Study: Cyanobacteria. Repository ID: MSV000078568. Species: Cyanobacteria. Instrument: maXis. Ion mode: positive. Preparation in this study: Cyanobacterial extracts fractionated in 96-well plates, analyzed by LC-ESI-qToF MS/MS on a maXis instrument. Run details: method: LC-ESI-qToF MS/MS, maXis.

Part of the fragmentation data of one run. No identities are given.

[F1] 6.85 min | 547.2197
130.0841:43 156.0784:57 226.9592:46 276.9323:55 317.2058:54 329.1810:46 354.8123:51 446.6982:56 465.2551:48 527.9949:63 529.3632:58 530.1923:43 545.3422:55 547.2221:100

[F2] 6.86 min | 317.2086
111.0048:4 145.1064:4 153.0768:5 171.0100:4 191.1507:4 205.9501:5 240.9894:4 248.1324:4 250.1901:4 291.9758:3 301.2268:4 315.0153:4 315.2361:5 317.2083:100

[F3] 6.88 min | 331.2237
119.0837:6 175.0839:6 208.2530:6 214.9055:6 248.8604:5 249.0299:6 249.1399:7 261.1874:7 263.0928:6 291.2146:6 297.1876:8 329.2024:6 329.2857:6 331.2245:100

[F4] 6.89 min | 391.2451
147.1105:8 195.1226:11 205.1540:8 221.0497:10 281.0511:10 281.1111:8 315.1554:10 317.2873:9 347.1880:10 366.2245:8 375.2993:9 377.2296:8 381.1790:9 391.2456:100

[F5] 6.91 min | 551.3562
134.0663:2 260.1185:2 278.1393:2 331.1666:2 339.1937:2 346.2681:2 413.1864:2 415.8771:2 519.0260:2 526.9960:3 548.3624:2 549.2798:2 549.3564:3 551.3553:100

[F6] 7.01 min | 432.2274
119.8974:8 126.0905:9 158.0614:12 168.1875:8 211.9050:9 260.1055:8 275.0772:8 363.1610:9 369.8365:9 399.2653:25 403.8736:9 414.2914:12 430.2659:10 432.2265:100

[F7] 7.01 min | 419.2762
143.1392:13 145.1017:7 161.0581:5 168.0577:6 179.0991:6 249.0519:5 293.1244:5 331.1773:5 384.2783:5 387.1787:7 390.2276:6 419.2749:100

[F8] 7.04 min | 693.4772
137.0181:9 171.0282:9 173.1326:8 177.0963:8 179.1037:11 193.0845:9 220.9253:9 357.2005:11 419.0731:9 558.9343:12 576.8478:8 676.3559:8 691.6540:9 693.4754:100

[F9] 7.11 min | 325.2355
103.9573:5 182.1512:5 184.1362:6 208.0894:5 229.1146:6 263.1995:7 268.3162:6 285.2832:6 286.3096:6 294.2794:8 310.3123:6 317.1351:7 323.2523:10 325.2348:100

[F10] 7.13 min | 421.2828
122.1086:7 170.9164:6 177.0487:5 213.0318:8 230.0570:12 303.1992:6 328.8850:6 374.9948:6 388.2565:6 392.2365:17 403.2020:6 419.1824:7 419.2744:43 421.2832:100

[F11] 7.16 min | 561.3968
135.0959:6 178.0989:6 270.3173:6 288.9206:6 347.1773:9 392.2628:6 455.2654:6 519.8765:6 530.2563:6 559.2581:6 559.3798:7 559.4722:7 559.6028:7 561.3975:100

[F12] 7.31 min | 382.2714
130.0750:2 151.1572:2 195.0641:2 263.1347:2 271.1171:2 279.1855:2 295.1574:2 319.2756:2 321.1668:2 331.2061:2 335.2207:2 356.7492:3 369.1477:2 382.2720:100

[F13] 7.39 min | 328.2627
95.0901:4 105.0683:6 105.1173:5 119.0851:3 149.1357:4 156.1402:4 184.1673:3 206.1932:4 218.1507:5 278.7173:3 286.9983:4 294.2790:100 295.2799:18 326.3035:14

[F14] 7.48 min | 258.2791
113.1309:5 121.1064:6 122.0603:5 136.0904:6 141.9900:8 151.1109:5 189.1609:8 190.1709:5 197.0291:5 207.1709:8 208.1757:8 256.2655:8 256.2982:5 258.2800:100

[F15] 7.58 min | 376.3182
159.9638:5 160.1174:5 177.1017:5 185.1476:6 191.0655:5 219.8588:5 301.2304:6 306.1799:6 332.9980:6 333.1906:6 336.8992:7 355.0860:6 374.2921:12 376.3189:100

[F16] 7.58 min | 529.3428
191.1040:8 281.1245:8 307.1872:8 341.3634:6 345.1578:7 351.2597:8 372.2249:8 382.2717:9 406.1768:7 413.4695:9 460.2690:8 514.3234:7 527.3328:7 529.3358:100

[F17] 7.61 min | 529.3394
240.1838:5 274.1208:7 277.1111:5 313.1741:6 369.2473:6 435.2965:5 436.2355:6 470.9452:6 485.2493:5 489.7095:6 495.1950:6 510.4130:7 527.3260:9 529.3401:100

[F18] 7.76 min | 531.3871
121.0640:7 226.9536:7 306.2079:8 313.1636:7 343.2267:7 361.2319:6 385.2622:7 412.2523:11 424.9035:8 427.1835:7 488.2793:7 528.4478:8 529.3495:12 531.3840:100

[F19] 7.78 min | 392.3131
178.1178:8 220.1679:6 221.1742:36 222.1798:10 236.1599:12 237.1611:8 249.2065:7 250.1746:12 264.1947:10 290.2055:13 374.3040:20 375.3064:9 390.2649:6 392.3129:100

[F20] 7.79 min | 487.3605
109.0965:9 133.1046:10 195.9881:8 230.0553:9 375.2567:10 396.8169:7 439.2167:7 454.7855:7 487.3630:100

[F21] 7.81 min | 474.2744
145.0945:6 248.1795:6 253.1677:6 279.2023:4 323.2640:5 324.2827:5 352.3086:6 356.9411:5 390.9238:6 392.3062:5 437.3003:6 441.3384:5 457.1954:5 474.2734:100

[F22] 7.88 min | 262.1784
119.0836:5 135.1191:5 186.9964:8 205.0998:7 207.1428:5 209.1298:5 220.8750:5 260.2403:5 262.1776:100

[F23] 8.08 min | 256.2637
113.0590:1 127.1545:2 130.1305:2 131.0850:2 134.0987:1 137.0948:2 151.1477:1 189.1654:1 192.0050:2 207.1741:1 220.0864:1 226.1031:1 237.1953:1 256.2640:100

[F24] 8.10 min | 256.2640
101.0637:2 102.0902:1 106.9598:2 125.0958:2 125.9834:2 144.1420:2 175.9304:1 182.0680:2 187.1817:1 189.1659:3 189.9969:1 198.9361:1 237.2136:2 256.2639:100

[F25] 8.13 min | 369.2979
174.1397:4 187.1434:4 190.9856:3 207.1686:3 260.9792:3 268.2964:5 301.1795:4 334.2994:3 349.2667:3 354.3212:4 366.4110:4 367.2030:6 367.2355:10 369.2971:100

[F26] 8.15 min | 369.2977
111.1091:4 118.9881:3 136.0553:3 140.0494:3 161.1010:3 199.1072:3 230.0402:3 281.0143:4 301.1762:4 309.2031:3 311.1204:3 320.9350:3 367.2403:8 369.2982:100

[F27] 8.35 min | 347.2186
106.8568:9 107.0709:7 164.0729:7 189.0899:6 193.1168:6 221.1130:9 224.0986:6 226.1867:7 235.1366:7 247.1279:30 277.1377:9 304.2607:6 345.2399:19 347.2202:100

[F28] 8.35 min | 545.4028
235.1214:6 244.1327:7 263.1672:7 305.1466:8 347.2280:12 366.8991:8 406.8832:7 440.3190:9 441.0377:9 453.8145:8 480.3690:8 545.3992:100

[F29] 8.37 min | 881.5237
125.0624:3 158.9625:2 226.9469:6 291.1298:2 339.1898:2 470.2805:2 477.0378:3 696.4207:5 697.4203:7 698.4322:3 753.6287:3 809.5009:6 810.4886:3 881.5248:100

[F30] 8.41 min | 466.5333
226.0340:11 226.9445:9 280.1975:10 301.2131:9 308.2485:8 310.1278:9 329.0726:8 330.9853:9 335.1625:8 378.7154:9 393.2253:8 395.2644:8 399.9116:8 466.5337:100

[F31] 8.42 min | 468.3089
127.9298:2 149.1015:2 153.1705:2 158.9635:1 177.0620:2 268.1825:2 393.8690:2 419.4768:2 438.2708:1 439.7470:1 448.2224:1 466.5339:28 466.7264:1 468.3090:100

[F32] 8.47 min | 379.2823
106.9678:10 107.0831:8 205.9643:9 212.1019:7 241.0469:8 251.0786:8 260.8152:10 289.2512:7 303.1816:7 363.2898:11 376.7695:7 377.1806:8 377.2977:8 379.2832:100

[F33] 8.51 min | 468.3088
90.8871:5 129.0510:5 139.0760:7 153.1285:6 184.0821:5 192.1012:5 194.9530:5 354.2789:6 363.9200:5 390.2472:6 432.7465:5 465.3099:5 466.5323:100 468.3085:91

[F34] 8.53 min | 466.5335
179.1126:6 193.1180:6 243.2909:7 261.0633:6 271.1045:6 334.2636:6 338.2050:5 347.1207:5 353.2691:10 448.4336:7 450.7335:6 451.2407:6 451.3718:5 466.5341:100

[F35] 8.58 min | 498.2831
193.1924:2 220.1019:4 224.9341:2 226.9520:8 284.8811:2 294.9284:3 479.0479:2 481.9797:3 494.5688:6 495.5725:23 496.3120:9 496.4362:2 496.5742:6 498.2819:100

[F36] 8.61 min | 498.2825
84.8837:3 158.9649:4 220.1141:3 226.9503:14 362.9223:3 451.0536:3 494.5670:5 494.9377:3 495.3984:4 495.5726:28 496.3123:12 496.4023:4 496.5757:6 498.2821:100

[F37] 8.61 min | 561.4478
123.0450:5 133.1045:4 135.0773:3 220.9370:4 235.1351:5 288.9247:3 305.2087:4 367.0740:4 471.3378:3 471.4372:3 498.0953:5 559.3793:11 559.5694:4 561.4479:100

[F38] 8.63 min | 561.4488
117.0766:2 211.1580:2 221.1620:2 232.1429:2 279.1921:2 383.6930:2 424.8936:3 446.8872:2 461.1316:2 542.0026:2 546.0507:2 559.3012:2 559.3831:13 561.4477:100

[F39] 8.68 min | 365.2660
110.0385:7 149.0979:9 165.0840:9 167.0641:6 179.1258:6 226.9489:19 237.1399:16 262.1495:9 263.1613:100 264.1613:10 347.2565:17 363.1726:10 363.3547:7 365.2669:46

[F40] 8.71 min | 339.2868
152.9416:6 156.0761:7 158.1166:6 159.1218:6 211.1122:7 227.1157:6 249.2596:6 263.0628:5 302.1711:7 307.9799:7 316.1719:7 337.1078:6 339.2856:100

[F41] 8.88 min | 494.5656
215.1332:2 226.9499:3 288.9213:4 313.2799:2 336.2749:2 340.2906:2 341.3120:3 386.3960:2 403.2541:3 453.6915:2 459.8081:3 491.3102:2 492.5576:3 494.5663:100

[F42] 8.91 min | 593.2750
221.1149:6 221.1593:5 279.1292:5 337.2318:5 445.2079:5 448.2393:5 461.2254:10 533.2483:15 534.2543:14 535.2561:5 562.1862:5 563.3854:5 591.4355:6 593.2728:100

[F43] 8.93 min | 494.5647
111.0447:3 167.0691:2 177.1096:3 181.0353:3 226.9492:4 270.3183:5 288.9277:6 356.9093:4 373.2085:3 390.7073:3 396.3256:3 451.2189:3 487.3955:3 494.5652:100

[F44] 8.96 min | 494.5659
183.1033:2 221.9206:2 226.9464:3 226.9926:2 238.2107:2 250.1828:2 270.3084:2 288.9249:3 326.9424:2 343.3115:2 356.9059:2 428.3402:2 453.8780:3 494.5656:100

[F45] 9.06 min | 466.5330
167.0847:7 209.0322:6 242.2797:8 243.3032:7 270.3119:6 288.1593:9 340.0264:6 351.2077:9 387.1516:7 392.8074:7 422.3108:13 446.8837:6 466.5357:100

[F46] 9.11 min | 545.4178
135.0567:5 180.0887:6 250.1778:8 270.9844:5 318.2348:6 342.9539:7 374.1629:7 385.1490:5 434.9148:5 497.1105:5 498.5004:5 524.3610:7 543.3885:8 545.4167:100

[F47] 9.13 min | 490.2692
109.1049:14 216.9337:15 226.9485:20 248.2925:12 250.2659:17 288.9249:12 317.3193:13 363.8822:12 374.2206:14 447.3253:25 470.2589:14 472.4193:11 487.3486:12 490.2689:100

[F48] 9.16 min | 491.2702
160.9774:57 218.9243:46 242.2859:100 243.2876:49 263.1284:57 270.3183:43 288.9143:42 307.3582:49 347.3540:46 395.3675:51 461.4655:59 471.7404:73 489.3039:44 489.3754:40

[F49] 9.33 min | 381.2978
46.9819:2 109.1015:2 145.9468:2 147.9469:2 228.9548:2 242.9305:2 248.2171:3 282.3170:2 301.1819:2 315.7575:3 337.2352:2 377.3493:2 379.7968:2 381.2965:100

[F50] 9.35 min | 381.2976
109.0998:12 127.1083:3 158.9635:2 163.1487:2 178.0751:3 252.8828:2 259.1339:3 269.8734:3 321.9164:3 357.2270:2 373.0971:2 378.2780:3 379.2982:3 381.2979:100

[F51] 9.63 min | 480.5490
101.0557:8 135.0522:6 178.0222:5 195.1201:5 207.1804:6 210.0753:6 228.2706:6 319.1907:6 420.3132:5 439.9477:5 443.3692:5 475.8130:9 477.3549:5 480.5524:100

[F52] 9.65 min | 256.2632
111.1167:5 115.9660:6 123.0915:4 124.0828:3 151.1158:4 161.1113:4 165.1682:5 165.9828:4 189.1611:4 192.9769:4 193.1207:4 232.2220:4 244.0271:4 256.2626:100

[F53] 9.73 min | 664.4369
226.9527:30 361.0779:9 455.0658:9 596.4096:10 602.3546:24 603.3604:12 630.3637:11 661.4346:10 661.4971:11 661.9572:23 662.3705:32 662.4661:13 662.5135:11 664.4365:100

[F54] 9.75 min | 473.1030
116.0509:13 118.0478:4 172.1150:34 173.1178:4 200.9567:4 226.9458:4 269.0250:4 286.0308:6 288.0290:5 395.1605:4 465.7766:3 471.1040:100 471.3265:9 473.1034:67

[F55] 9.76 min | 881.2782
116.0582:14 172.1161:21 226.9503:16 268.0214:6 288.0354:9 301.2236:6 321.8701:6 465.2356:6 471.1032:95 472.1055:22 473.1018:100 474.1088:10 475.1067:18 816.2529:6

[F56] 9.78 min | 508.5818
156.0362:5 158.9660:4 197.1714:4 230.0826:6 268.3030:6 279.2090:5 306.8874:7 444.3542:4 471.0977:9 475.8126:5 505.3157:5 506.5679:8 506.8133:4 508.5797:100

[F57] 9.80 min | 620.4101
81.0032:6 123.0849:5 158.9635:5 216.9235:4 247.1804:6 279.1093:6 336.7604:4 414.0566:5 484.7892:4 617.4106:8 617.9437:5 618.4365:13 618.9058:8 620.4099:100

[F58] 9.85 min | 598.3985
306.8388:11 329.0550:8 422.8673:10 473.2723:9 513.2457:8 522.6126:10 543.5106:9 562.8506:11 566.8871:9 574.2607:9 591.9174:9 595.1904:12 596.4210:19 598.4000:100

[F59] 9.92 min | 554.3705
133.9880:6 188.1087:5 226.9472:5 314.2425:4 418.8047:4 421.2970:5 472.1254:5 502.8693:4 515.7692:4 543.8909:7 551.4467:6 551.9225:5 552.4008:5 554.3709:100

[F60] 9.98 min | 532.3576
210.1156:7 226.9509:10 254.1506:8 276.8430:11 314.2496:8 329.2415:10 380.7714:8 443.3188:8 463.3960:8 465.2125:18 469.8017:8 489.8905:8 529.4734:9 532.3551:100
